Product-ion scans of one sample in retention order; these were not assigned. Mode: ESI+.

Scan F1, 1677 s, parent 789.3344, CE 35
mz,intensity
757.204,100
666.260,11
739.364,5
634.298,5

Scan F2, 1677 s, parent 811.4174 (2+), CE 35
mz,intensity
736.343,100
737.047,96
679.880,52
680.536,44
788.093,28
1164.565,23
722.671,20
666.075,19
1165.588,16
1065.394,15

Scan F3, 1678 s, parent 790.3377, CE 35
mz,intensity
757.230,100
758.227,44
666.211,11
667.232,7
634.206,5
739.263,4

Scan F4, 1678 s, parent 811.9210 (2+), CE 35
mz,intensity
737.084,100
680.646,42
736.441,17
1165.579,15
679.987,14
722.998,12
788.342,12
666.246,11
1164.636,9
793.715,9

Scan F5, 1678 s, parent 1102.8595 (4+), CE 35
mz,intensity
1282.701,100
1369.418,96
1412.158,83
1172.540,64
1190.338,61
1057.997,59
1239.947,54
1331.670,54
1076.954,53
1233.911,53

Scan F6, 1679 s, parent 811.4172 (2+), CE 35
mz,intensity
736.594,100
679.808,27
680.478,26
737.502,20
1164.564,16
788.625,13
722.636,12
666.008,12
1165.561,12
787.870,11

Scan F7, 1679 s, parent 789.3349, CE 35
mz,intensity
757.192,100
666.226,10
634.211,5
739.341,5

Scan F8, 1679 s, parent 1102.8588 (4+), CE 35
mz,intensity
1369.452,100
1282.779,80
1331.747,54
1412.126,54
1172.746,46
1137.697,39
1234.192,39
1190.392,38
1239.997,37
1057.809,35

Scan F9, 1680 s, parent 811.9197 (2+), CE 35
mz,intensity
736.851,100
680.292,49
737.581,31
788.584,27
666.407,17
1165.554,16
681.109,15
722.806,11
793.588,10
1222.580,8

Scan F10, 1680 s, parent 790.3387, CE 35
mz,intensity
758.260,100
757.265,69
667.268,12
666.211,8
740.388,5
635.239,5
634.259,5
739.277,3

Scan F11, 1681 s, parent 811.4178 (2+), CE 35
mz,intensity
736.590,100
680.084,49
1164.559,17
788.070,17
737.593,16
666.100,13
681.031,12
722.602,11
1165.523,10
1065.475,9

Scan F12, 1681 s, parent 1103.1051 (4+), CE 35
mz,intensity
1369.444,100
1282.765,84
1190.394,66
1412.233,60
1137.572,51
1331.772,51
1240.066,50
1057.917,49
1020.377,45
1172.732,45

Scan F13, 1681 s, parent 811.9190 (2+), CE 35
mz,intensity
736.864,100
680.309,44
737.572,32
681.001,19
1165.552,16
788.362,15
722.887,13
666.536,11
789.050,10
793.721,10

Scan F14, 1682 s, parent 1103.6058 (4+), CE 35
mz,intensity
1369.903,100
1283.218,69
1412.644,65
1240.242,52
1137.900,46
1190.637,44
1172.687,31
1173.319,30
1077.117,26
1332.476,24

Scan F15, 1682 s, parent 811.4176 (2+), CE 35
mz,intensity
736.573,100
680.086,49
788.097,21
737.471,20
1164.555,16
722.603,12
1165.558,12
681.013,11
793.532,8
666.435,8

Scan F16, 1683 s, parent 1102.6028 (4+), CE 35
mz,intensity
1282.825,100
1369.392,78
1190.417,68
1412.159,62
1172.623,58
1331.635,46
1239.936,40
980.532,36
1076.956,35
1137.579,33

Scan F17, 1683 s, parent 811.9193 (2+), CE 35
mz,intensity
736.810,100
680.275,48
737.480,46
788.563,27
1165.546,20
681.019,19
723.028,18
802.248,13
666.607,10
1164.579,9

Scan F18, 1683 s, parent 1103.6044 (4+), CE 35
mz,intensity
1283.103,100
1370.196,77
1332.206,64
1058.266,57
1412.755,53
1173.146,45
1240.744,37
1190.841,33
1234.779,32
1137.575,32

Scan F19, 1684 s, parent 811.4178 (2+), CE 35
mz,intensity
736.355,100
737.067,90
680.596,48
679.861,44
788.115,28
1164.560,26
665.992,23
722.701,18
1165.538,16
1065.437,12

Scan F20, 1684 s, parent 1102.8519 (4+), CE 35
mz,intensity
1369.655,100
1283.038,94
1172.785,82
1190.603,81
1332.003,72
1412.354,71
1240.196,56
1137.663,55
1077.064,49
1234.028,43

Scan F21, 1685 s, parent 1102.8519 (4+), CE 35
mz,intensity
1369.368,100
665.217,89
1282.492,89
666.320,88
1172.453,88
1331.505,80
1239.666,78
1190.220,71
1137.491,65
1057.594,56

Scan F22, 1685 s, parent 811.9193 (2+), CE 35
mz,intensity
736.963,100
680.330,43
1165.530,13
681.096,12
722.976,12
788.342,11
737.969,10
666.242,9
793.669,9
789.054,8

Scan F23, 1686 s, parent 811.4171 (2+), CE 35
mz,intensity
737.035,100
736.283,92
679.788,49
680.517,48
1164.576,26
722.643,22
788.643,20
666.038,19
787.851,18
1165.566,17

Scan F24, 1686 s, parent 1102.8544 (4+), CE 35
mz,intensity
1369.388,100
1282.747,93
1412.120,81
1331.672,55
1190.293,55
1240.106,51
1057.846,45
1172.422,43
1137.527,42
666.317,38

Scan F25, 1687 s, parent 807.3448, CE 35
mz,intensity
775.290,100
645.264,49
613.126,39
774.467,33
644.333,28
612.251,20
611.246,7
643.218,7
490.183,4

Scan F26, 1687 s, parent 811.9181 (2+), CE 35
mz,intensity
736.846,100
680.315,51
737.589,34
788.344,19
1165.535,18
681.151,17
723.018,17
666.794,12
789.079,11
802.243,9

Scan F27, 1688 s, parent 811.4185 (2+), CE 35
mz,intensity
736.577,100
680.139,52
737.453,16
1164.577,15
722.671,13
666.072,11
788.554,10
787.887,10
1165.576,9
801.738,9

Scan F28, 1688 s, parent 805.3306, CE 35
mz,intensity
773.373,100
643.250,81
611.262,62
772.477,13
642.635,6
490.352,4
610.575,4

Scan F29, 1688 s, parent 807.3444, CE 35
mz,intensity
775.198,100
645.187,40
613.320,31
774.123,29
612.395,23
644.226,21
643.328,7
611.161,5

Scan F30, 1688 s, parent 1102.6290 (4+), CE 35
mz,intensity
1283.135,100
1369.875,97
1412.317,75
1240.242,74
1172.956,71
1331.952,66
1190.435,63
1137.692,58
1057.926,54
1020.251,44

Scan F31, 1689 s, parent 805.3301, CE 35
mz,intensity
773.210,100
643.124,71
611.229,56

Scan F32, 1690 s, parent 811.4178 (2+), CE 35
mz,intensity
736.376,100
737.077,88
679.847,46
680.551,41
788.159,33
1164.580,26
666.065,24
722.660,22
1165.509,15
1065.498,12

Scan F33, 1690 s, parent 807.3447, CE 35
mz,intensity
775.337,100
645.190,44
774.469,42
613.230,34
612.231,18
644.169,16
611.137,9
773.567,7
643.043,5
789.270,3

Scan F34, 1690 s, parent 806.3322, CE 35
mz,intensity
773.255,100
774.260,83
643.163,62
611.220,46
644.222,36
612.218,29
490.171,3

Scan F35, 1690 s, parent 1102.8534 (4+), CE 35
mz,intensity
666.363,100
1369.231,89
1411.997,59
1282.523,56
1190.021,54
1057.692,50
665.266,44
980.570,40
1084.708,40
1196.080,38

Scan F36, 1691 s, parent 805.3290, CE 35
mz,intensity
773.232,100
643.102,76
611.189,59
490.138,4

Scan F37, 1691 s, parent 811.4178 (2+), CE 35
mz,intensity
736.544,100
680.111,55
788.081,20
737.506,19
1164.559,18
722.615,12
666.051,12
1165.527,11
793.231,10
1221.615,8

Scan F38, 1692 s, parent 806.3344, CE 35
mz,intensity
773.263,100
774.337,86
643.102,64
611.180,48
644.222,38
612.279,35

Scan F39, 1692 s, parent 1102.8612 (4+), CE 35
mz,intensity
1282.811,100
1412.217,80
1369.468,75
1331.855,61
1172.710,60
1057.962,60
1190.284,58
1240.098,55
1076.918,41
666.335,37

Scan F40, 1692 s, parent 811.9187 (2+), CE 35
mz,intensity
737.059,100
680.454,48
788.707,21
1165.550,14
736.412,12
722.833,11
666.236,11
738.003,8
802.182,8
1164.696,7

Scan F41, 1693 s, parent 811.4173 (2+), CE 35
mz,intensity
737.005,100
736.275,95
680.059,79
1164.566,27
722.605,24
788.555,19
666.032,18
1165.511,15
793.204,15
680.923,14

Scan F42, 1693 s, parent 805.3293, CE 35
mz,intensity
773.272,100
643.151,56
611.280,53

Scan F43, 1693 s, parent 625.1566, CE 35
mz,intensity
607.256,100
338.958,63
287.142,59
413.328,45
381.222,15
395.283,14
177.099,13
415.178,12
593.192,12
321.138,9

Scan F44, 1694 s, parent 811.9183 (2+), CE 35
mz,intensity
736.808,100
680.242,51
737.518,42
788.511,24
681.054,22
1165.614,16
723.029,16
666.184,13
1164.731,12
1222.632,10

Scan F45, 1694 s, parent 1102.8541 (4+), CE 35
mz,intensity
1282.573,100
1369.240,100
666.409,69
1172.396,66
665.314,57
1189.972,56
1411.859,55
1239.847,48
1057.755,48
1084.632,44

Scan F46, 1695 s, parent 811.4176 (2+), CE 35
mz,intensity
736.575,100
680.130,44
788.121,18
1164.526,16
737.556,13
666.090,11
680.986,10
723.090,10
1165.547,9
1065.483,8

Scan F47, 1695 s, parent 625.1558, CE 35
mz,intensity
607.288,100
339.012,55
287.130,53
413.218,46
593.338,18
395.308,13
381.121,9
606.231,8
177.107,7
415.506,7

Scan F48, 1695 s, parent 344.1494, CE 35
mz,intensity
177.074,100
145.024,7

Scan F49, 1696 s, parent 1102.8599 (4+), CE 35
mz,intensity
1369.399,100
1282.808,98
1057.925,86
1412.051,86
1137.565,73
1331.728,73
1172.717,64
1190.452,59
1239.877,58
666.371,48

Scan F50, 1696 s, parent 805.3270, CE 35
mz,intensity
773.355,100
611.221,50
643.115,43
772.733,8
490.205,3
755.189,3

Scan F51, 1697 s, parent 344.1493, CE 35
mz,intensity
177.068,100
145.019,7

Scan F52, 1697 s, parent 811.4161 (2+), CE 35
mz,intensity
736.626,100
680.117,52
788.102,18
1164.513,17
737.565,16
1165.562,10
723.097,10
681.061,9
1065.501,9
793.183,9

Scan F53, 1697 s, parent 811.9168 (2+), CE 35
mz,intensity
736.787,100
680.259,56
737.510,42
788.514,26
1165.555,22
681.033,21
722.782,13
793.669,12
666.504,12
802.243,10

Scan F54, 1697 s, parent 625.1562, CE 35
mz,intensity
607.351,100
413.213,65
287.098,40
339.088,29
395.285,23
606.726,18
381.154,15
593.247,14
608.291,13
415.470,11

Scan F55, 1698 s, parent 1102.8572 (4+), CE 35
mz,intensity
1282.780,100
1369.369,88
1331.752,67
1172.542,66
1412.039,58
666.396,58
1057.786,55
1239.903,55
665.308,43
1190.146,42

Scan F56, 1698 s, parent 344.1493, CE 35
mz,intensity
177.065,100
145.010,7

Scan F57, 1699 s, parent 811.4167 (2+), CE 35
mz,intensity
736.569,100
680.116,49
1164.535,18
737.526,18
788.107,17
722.617,16
1165.555,10
666.605,10
681.056,9
793.656,8

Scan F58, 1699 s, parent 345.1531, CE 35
mz,intensity
177.053,100
178.060,70
145.008,8
146.110,5

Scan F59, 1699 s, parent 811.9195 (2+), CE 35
mz,intensity
737.056,100
680.590,38
736.406,16
679.982,16
1165.572,16
788.386,15
666.269,12
737.984,11
793.686,10
722.831,10

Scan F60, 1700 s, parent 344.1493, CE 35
mz,intensity
177.055,100
145.001,6

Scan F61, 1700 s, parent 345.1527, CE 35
mz,intensity
177.096,100
178.082,55
145.050,7
146.122,4

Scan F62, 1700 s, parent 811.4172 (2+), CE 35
mz,intensity
736.541,100
679.891,33
680.561,27
737.505,19
1164.532,18
722.668,14
666.026,11
1165.513,11
788.574,11
1221.573,9

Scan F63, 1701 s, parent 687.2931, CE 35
mz,intensity
344.146,100
669.257,4

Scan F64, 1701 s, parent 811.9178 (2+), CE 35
mz,intensity
737.182,100
680.275,47
736.567,37
681.090,20
788.400,20
1165.575,16
666.573,14
802.184,11
722.805,11
794.042,9

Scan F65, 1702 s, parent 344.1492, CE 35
mz,intensity
177.046,100
145.055,7

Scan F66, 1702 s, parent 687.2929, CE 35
mz,intensity
344.157,100
669.257,4

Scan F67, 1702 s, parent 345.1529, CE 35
mz,intensity
177.033,100
178.054,76
145.026,6
146.020,5

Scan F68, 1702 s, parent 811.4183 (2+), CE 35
mz,intensity
736.570,100
680.111,49
737.505,20
1164.513,16
666.070,15
787.827,12
1165.538,11
680.994,11
788.623,11
1065.482,8

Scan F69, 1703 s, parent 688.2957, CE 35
mz,intensity
344.158,100
345.252,40
558.594,13
525.893,7
573.645,5
671.094,5
544.014,4
670.185,3

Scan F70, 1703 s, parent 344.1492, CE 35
mz,intensity
177.032,100
144.999,7

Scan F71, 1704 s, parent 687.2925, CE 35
mz,intensity
344.199,100

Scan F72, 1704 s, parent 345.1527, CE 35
mz,intensity
177.069,100
178.047,70
145.053,7
146.097,5

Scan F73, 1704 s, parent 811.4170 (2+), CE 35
mz,intensity
736.581,100
680.104,51
737.508,21
1164.543,18
788.586,14
722.671,13
1165.573,12
787.849,11
681.051,9
665.840,8

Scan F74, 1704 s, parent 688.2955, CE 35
mz,intensity
344.128,100
345.050,57
499.663,10
558.903,9
544.118,7
642.131,5
670.563,4
526.047,4
583.802,4
669.867,4

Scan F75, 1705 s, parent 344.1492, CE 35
mz,intensity
177.034,100
145.090,7

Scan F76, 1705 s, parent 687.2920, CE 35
mz,intensity
344.183,100
542.887,5
668.712,4
640.841,4

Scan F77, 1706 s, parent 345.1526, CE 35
mz,intensity
177.050,100
178.065,87
145.019,7
146.083,5

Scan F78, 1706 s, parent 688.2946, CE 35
mz,intensity
344.046,100
345.153,78
670.103,28
559.514,20
543.933,12
669.178,12
641.793,11
525.881,9
558.766,9
622.205,9

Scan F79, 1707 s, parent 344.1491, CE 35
mz,intensity
177.013,100
145.004,7

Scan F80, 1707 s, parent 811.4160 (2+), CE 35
mz,intensity
736.621,100
680.489,27
679.842,27
788.136,20
1164.544,19
737.552,15
666.079,12
722.618,12
1165.551,9
1065.500,7

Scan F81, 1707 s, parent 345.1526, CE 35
mz,intensity
177.050,100
178.039,83
145.079,7
146.073,4

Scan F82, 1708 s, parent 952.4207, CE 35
mz,intensity
920.261,100
758.258,13
829.305,11
936.156,8
757.355,8
797.404,7
740.281,4
902.238,4
722.399,3
609.141,3

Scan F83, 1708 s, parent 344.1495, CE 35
mz,intensity
177.057,100
145.014,7

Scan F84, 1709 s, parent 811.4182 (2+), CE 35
mz,intensity
736.602,100
680.086,44
1164.542,15
737.534,13
666.118,13
722.631,11
680.989,10
1165.519,10
788.554,10
1065.514,7

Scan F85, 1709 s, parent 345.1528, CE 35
mz,intensity
177.076,100
178.043,80
145.000,7
146.085,4

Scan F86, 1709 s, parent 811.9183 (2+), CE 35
mz,intensity
736.981,100
680.269,38
788.578,18
1165.500,15
681.016,15
666.550,12
722.824,9
802.205,9
793.698,8
738.081,7

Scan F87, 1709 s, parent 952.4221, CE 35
mz,intensity
920.233,100
829.424,14
758.411,12
935.504,9
722.199,8
757.735,8
908.598,8
740.217,8
870.761,7
902.093,7

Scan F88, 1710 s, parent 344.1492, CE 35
mz,intensity
177.026,100
145.002,7

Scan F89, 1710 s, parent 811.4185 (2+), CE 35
mz,intensity
736.603,100
680.531,32
679.771,27
788.128,16
1164.538,16
737.574,15
666.089,14
1165.561,10
722.485,8
793.586,7

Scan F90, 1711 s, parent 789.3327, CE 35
mz,intensity
627.249,100
757.148,23
771.312,18
725.309,16
753.113,16
594.306,10
743.140,9
636.151,8
761.390,7
664.245,4

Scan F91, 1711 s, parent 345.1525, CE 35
mz,intensity
177.071,100
178.065,81
145.043,7
146.030,4

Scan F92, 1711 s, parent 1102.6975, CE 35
mz,intensity
665.249,100
666.302,68
1084.641,31
647.264,30
1044.307,22
485.418,22
486.346,20
1083.556,20
648.363,19
892.492,11

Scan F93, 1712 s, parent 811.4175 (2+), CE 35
mz,intensity
736.633,100
680.103,45
737.481,20
788.035,19
1164.517,16
1165.465,11
722.633,10
1065.556,9
681.081,8
793.540,8

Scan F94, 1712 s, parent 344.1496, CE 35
mz,intensity
177.036,100
144.992,7

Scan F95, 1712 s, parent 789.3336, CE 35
mz,intensity
627.264,100
753.259,29
757.234,28
725.185,26
771.150,25
743.298,18
636.290,15
761.268,12
624.136,9
492.238,7

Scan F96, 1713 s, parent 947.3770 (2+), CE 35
mz,intensity
866.284,100
789.159,57
771.326,30
789.797,29
870.236,28
850.172,25
773.118,20
773.763,13
780.124,12
712.845,12

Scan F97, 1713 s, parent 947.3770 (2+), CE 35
mz,intensity
866.142,100
789.364,62
850.169,21
773.196,20
771.303,18
870.198,15
755.280,13
780.133,12
712.636,11
773.887,8

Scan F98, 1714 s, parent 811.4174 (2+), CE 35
mz,intensity
736.589,100
680.070,50
788.080,19
737.498,17
1164.491,15
722.690,12
681.012,11
666.062,11
1165.606,11
801.840,9

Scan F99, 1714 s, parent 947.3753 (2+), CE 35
mz,intensity
866.091,100
789.354,75
870.216,22
771.205,21
773.106,15
712.825,14
850.188,13
755.269,13
857.262,10
694.641,10

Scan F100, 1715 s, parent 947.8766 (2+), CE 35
mz,intensity
866.247,100
789.186,68
773.391,31
771.222,28
870.179,25
789.960,21
850.230,17
712.703,15
780.257,13
755.178,11

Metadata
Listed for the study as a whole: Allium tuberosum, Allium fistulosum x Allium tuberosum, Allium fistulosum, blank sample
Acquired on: LTQ-FT (Thermo Fisher Scientific)
Run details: tissue: leaf; organism: Allium fistulosum x Allium tuberosum; cultivar: Nakamidori
Data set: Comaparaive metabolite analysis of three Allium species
